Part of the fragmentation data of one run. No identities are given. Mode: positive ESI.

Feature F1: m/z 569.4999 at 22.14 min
mz: [195.0602,198.0273,255.1907,285.2103,291.2752,302.2889,303.3001,307.2412,313.1953,321.2984,411.2551,423.3045,430.9913,435.0893,435.8225,437.2659,439.3846,481.4929,483.4273,484.5080,485.3846,495.3690,497.5064,508.4676,509.5178,511.1411,512.3118,513.4762,523.4929,525.5495,526.4865,533.5222,534.5011,551.3904,552.5428,553.5426]
I: [8,6,6,6,6,8,6,7,8,6,7,6,64,22,15,7,11,24,8,7,7,14,9,6,41,23,8,6,8,9,10,19,10,100,45,12]

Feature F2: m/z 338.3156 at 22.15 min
mz: [95.0853,100.9691,102.0911,111.9966,172.0069,183.2282,186.0217,240.0717,254.2481,268.1050,270.1167,275.2761,295.0729,296.2886,296.3306,307.3613,320.2949,321.2838,323.0847]
I: [35,18,69,22,39,20,32,24,26,24,24,26,31,37,100,28,36,35,20]

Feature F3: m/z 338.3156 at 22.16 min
mz: [102.0690,142.0612,194.1083,200.1055,212.1489,226.1643,240.0635,242.0788,254.1505,256.1076,264.2814,268.2532,270.1324,278.2687,279.2264,282.3229,285.1717,292.2849,296.3685,320.2535,321.3105]
I: [6,4,5,4,11,16,11,7,20,5,13,16,4,11,5,19,4,8,42,100,46]

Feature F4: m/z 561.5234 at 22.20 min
mz: [245.2363,246.2501,247.2263,263.2645,264.2490,265.2045,280.2702,281.2910,282.2744,525.6218,526.5984,543.5667,544.5681]
I: [7,8,5,8,16,7,54,100,52,6,7,26,15]

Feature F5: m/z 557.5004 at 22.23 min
mz: [163.9017,199.2355,269.2382,278.3288,290.2635,309.2766,311.2972,337.1678,339.2931,353.2728,362.3590,363.3349,371.3610,409.4622,418.3500,425.4745,441.4791,443.0081,445.4893,469.3956,472.4807,483.4564,485.4868,495.4488,497.3351,499.4893,500.4266,501.3236,511.4070,515.1224,521.6464,522.6011,523.6416,539.3882,540.5209,548.3369]
I: [8,11,8,36,10,17,14,12,8,11,9,21,8,12,8,12,10,8,15,17,10,11,8,10,56,26,10,34,10,11,14,29,18,81,100,12]

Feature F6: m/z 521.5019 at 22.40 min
mz: [93.1238,118.9080,206.1814,240.9430,241.9443,242.9450,254.2484,431.3481,433.3641,447.3486,461.3552,461.4044,472.0648,485.2225,486.2233,503.4163]
I: [7,6,7,21,100,46,12,10,29,12,18,12,7,16,11,15]

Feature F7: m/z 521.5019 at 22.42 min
mz: [237.1400,242.2501,254.2001,268.2202,433.4483,461.3311,486.3758,503.4242,504.4867]
I: [4,4,98,100,5,8,4,19,7]

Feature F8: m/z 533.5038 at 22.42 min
mz: [106.1431,111.0806,123.1154,165.0578,252.1195,362.7289,425.6534,445.3582,445.4051,447.3400,515.4152]
I: [42,31,43,31,42,30,37,62,46,37,100]

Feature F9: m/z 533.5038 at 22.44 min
mz: [245.1615,254.1626,263.1483,280.1652,363.2054,392.2296,393.1518,399.3471,403.2189,413.2957,417.2884,445.4900,459.4595,471.4814,473.3313,475.4940,489.4270,497.3908,515.3790,516.4562,524.8073]
I: [11,44,14,100,7,5,6,5,4,5,5,9,5,4,24,9,5,6,49,26,8]

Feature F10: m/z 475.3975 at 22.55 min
mz: [209.1079,321.2621,363.2920,403.3961,457.4340,460.4260]
I: [7,35,100,9,4,25]

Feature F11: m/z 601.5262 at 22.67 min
mz: [243.1637,292.2490,302.2764,304.2649,305.2358,318.2713,320.2834,322.3748,323.2561,332.2997,348.3988,369.3351,381.2418,404.4446,407.3438,460.4576,461.5018,475.5094,481.1161,488.4705,489.4498,490.5197,503.6094,513.5064,527.5409,541.4816,543.5938,545.4731,557.7061,565.4476,566.5446,569.4769,573.6173,583.5569,584.5206,593.0040]
I: [9,9,26,7,10,12,9,44,11,11,10,9,7,7,9,13,37,12,8,53,93,58,6,10,9,14,18,7,6,13,15,7,7,100,74,12]

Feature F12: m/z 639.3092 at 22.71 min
mz: [337.0243,338.0276,339.0286,393.0870,394.0901,395.0915,470.1225,471.1230,526.1841,527.1862,582.2466,583.2489,639.3124]
I: [7,7,5,8,14,11,4,6,21,42,25,100,9]

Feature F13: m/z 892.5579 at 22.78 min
mz: [256.2634,393.0858,525.1794,581.2429,637.3054]
I: [14,6,23,100,31]

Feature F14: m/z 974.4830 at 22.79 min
mz: [338.3724,581.4974,637.2823,639.5954,654.3210,656.5021,659.3256,719.2642,826.7335,852.9907,860.4899]
I: [22,14,100,14,14,79,10,7,7,11,8]

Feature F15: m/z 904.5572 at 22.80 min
mz: [393.0862,525.1794,581.2429,637.3055]
I: [8,26,100,25]

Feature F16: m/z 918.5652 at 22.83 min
mz: [393.0863,394.0917,525.1727,526.1816,527.1884,581.2439,582.2459,583.2491,637.3135,638.3112,639.3122]
I: [4,4,11,23,13,37,100,84,4,28,28]

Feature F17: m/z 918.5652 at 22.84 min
mz: [582.3566,583.3547,637.4503,638.4299,639.3828]
I: [5,5,30,95,100]

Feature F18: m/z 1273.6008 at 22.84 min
mz: [393.0862,525.1794,581.2429,637.3052]
I: [9,25,100,29]

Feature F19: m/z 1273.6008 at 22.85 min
mz: [525.2587,581.3240,637.3680]
I: [15,42,100]

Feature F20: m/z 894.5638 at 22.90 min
mz: [256.2636,257.2671,493.1142,525.1783,526.1835,527.1865,581.2430,582.2459,583.2485,637.3052,638.3091,639.3118,659.2861]
I: [16,13,5,7,13,8,37,100,93,18,67,81,5]

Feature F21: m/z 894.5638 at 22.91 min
mz: [637.4890,638.4621,639.3817]
I: [24,86,100]

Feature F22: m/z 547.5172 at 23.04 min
mz: [245.2120,263.1891,268.2293,280.2322,292.2667,530.5637]
I: [7,14,25,100,9,10]

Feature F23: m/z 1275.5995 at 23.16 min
mz: [525.2443,526.2376,527.2457,581.3196,582.3348,583.3407,637.4028,638.4050,639.3853]
I: [14,15,8,29,37,18,59,100,59]

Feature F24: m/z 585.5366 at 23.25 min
mz: [219.1747,220.1777,221.1806,339.0267,340.0305,395.0902,396.0933,397.0954,472.1261,473.1278,528.1889,529.1912,568.5089]
I: [15,22,10,6,5,9,14,10,7,10,37,100,6]

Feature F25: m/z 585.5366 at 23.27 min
mz: [219.1848,220.1743,221.1704,280.2696,289.2524,306.3202,474.4295,527.4880,528.3157,529.2718,530.3062,567.6404,568.6343]
I: [12,17,7,22,9,31,27,7,41,100,9,10,8]

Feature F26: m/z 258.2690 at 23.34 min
mz: [71.0668,74.0846,83.0603,84.0618,85.1206,86.1163,88.0038,89.0019,95.0828,97.0532,98.0766,100.0508,101.0352,102.0207,103.0307,114.0057,116.0188,117.0389,122.0456,130.0543,131.0504,144.1561,145.1037,150.1289,158.1528,159.1468,172.1518,173.2054,186.1555,187.1537,200.1787,201.2313,215.1811,220.2537]
I: [10,13,5,7,6,7,100,44,4,10,4,12,5,85,40,5,35,28,6,11,10,10,10,4,12,12,7,10,8,15,7,14,12,6]

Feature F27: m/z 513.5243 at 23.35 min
mz: [256.2394,257.2690,258.2539,495.3916]
I: [52,100,53,4]

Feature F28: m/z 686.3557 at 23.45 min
mz: [280.2134,407.3605,431.1399,668.6535,669.4163]
I: [14,14,6,14,100]

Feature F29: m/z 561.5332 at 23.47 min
mz: [110.8448,123.0589,129.9691,149.1307,256.2623,297.1948,346.7223,357.3532,402.9408,420.3162,420.8404,488.2725]
I: [25,29,27,27,100,31,23,26,31,35,32,28]

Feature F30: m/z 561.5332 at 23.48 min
mz: [256.2350,271.2015,280.1891,281.2588,282.2198,289.2245,306.2495,352.3537,420.4409,428.0857,433.1627,434.0714,501.4176,503.3636,526.4937,543.5099,544.4785]
I: [14,14,9,15,10,31,100,4,6,5,13,39,6,7,6,25,17]

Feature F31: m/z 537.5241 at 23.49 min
mz: [256.2632,281.2386,281.7380,282.1630,282.7247,291.7301,410.3526,430.8677]
I: [13,5,10,6,100,13,82,4]

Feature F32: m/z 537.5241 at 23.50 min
mz: [256.2104,257.2404,264.2839,280.2414,281.2268,282.2373,409.4588,410.3771,477.4137,519.4343,520.3204]
I: [15,12,5,22,45,46,38,100,6,15,7]

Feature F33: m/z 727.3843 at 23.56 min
mz: [599.9702,629.6763,667.4846,669.3309,700.3712,709.5002]
I: [11,4,6,100,4,11]

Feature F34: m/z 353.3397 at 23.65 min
mz: [95.0854,97.1010,107.0855,109.1011,111.1168,121.1012,123.1168,125.1326,127.1118,135.1170,137.1326,139.1483,149.1326,151.1483,163.1484,165.1639,167.1432,177.1639,179.1796,191.1796,193.1953,205.1953,207.2109,219.2110,233.2267,247.2424,275.2733,317.3206,335.3299,353.3374]
I: [39,49,4,100,55,8,82,22,21,11,53,6,33,79,12,25,6,15,14,48,23,8,8,5,13,8,9,9,5,50]

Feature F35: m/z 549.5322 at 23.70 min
mz: [95.0852,256.2634,257.2671,268.2637,282.2787,293.2563,294.2120,294.2437,312.2218,320.1938,321.1961,322.1895,414.8487,415.3491,415.8477,416.3488,420.8482,421.3496,421.8474,422.3489]
I: [4,45,6,8,5,4,5,13,4,15,5,15,12,27,32,16,29,75,100,40]

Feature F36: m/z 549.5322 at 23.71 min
mz: [256.2398,259.2075,268.2482,277.2291,282.3269,294.2487,415.2377,416.0580,421.2537,422.0638,531.4282,532.5035]
I: [26,8,5,16,5,100,15,22,59,96,13,6]

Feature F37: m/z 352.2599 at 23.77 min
mz: [97.0626,100.1236,109.0910,110.9312,121.0474,128.1199,142.0996,149.1945,151.1378,156.1118,163.1139,170.1722,184.1843,212.2392,226.2288,240.2434,254.3117,268.2908,280.2837,289.3266,291.2963,292.2844,294.2959,295.3062,310.3680,333.3885,334.3669,335.3442]
I: [4,4,7,5,6,6,7,6,5,5,6,7,9,10,11,14,18,19,16,7,5,8,7,4,13,19,100,82]

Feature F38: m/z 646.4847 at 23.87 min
mz: [432.3740,475.4715,492.5638,517.5046,518.4896,534.4540,541.5432,560.5636,599.5676,631.5579]
I: [5,11,9,7,20,100,12,4,23,26]

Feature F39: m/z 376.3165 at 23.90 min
mz: [293.1856,376.3191]
I: [1,100]

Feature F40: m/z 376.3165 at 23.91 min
mz: [83.0733,95.0409,109.1031,113.0057,123.1517,131.0055,137.1578,191.2294,205.2384,209.1732,293.2981,302.3528,305.2988,316.3112,320.1908,321.1125,340.3152,357.3717,358.3721,359.4174]
I: [21,10,9,37,5,100,4,5,6,4,25,30,5,10,16,13,7,15,58,15]

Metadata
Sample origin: Homo sapiens
Instrument: LTQ Orbitrap Velos
Run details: method: lipidomics, positive mode; material: Calu-3 2B4 cells; time: 18 hours; treatment: MERS-CoV expressing RFP infection
Study: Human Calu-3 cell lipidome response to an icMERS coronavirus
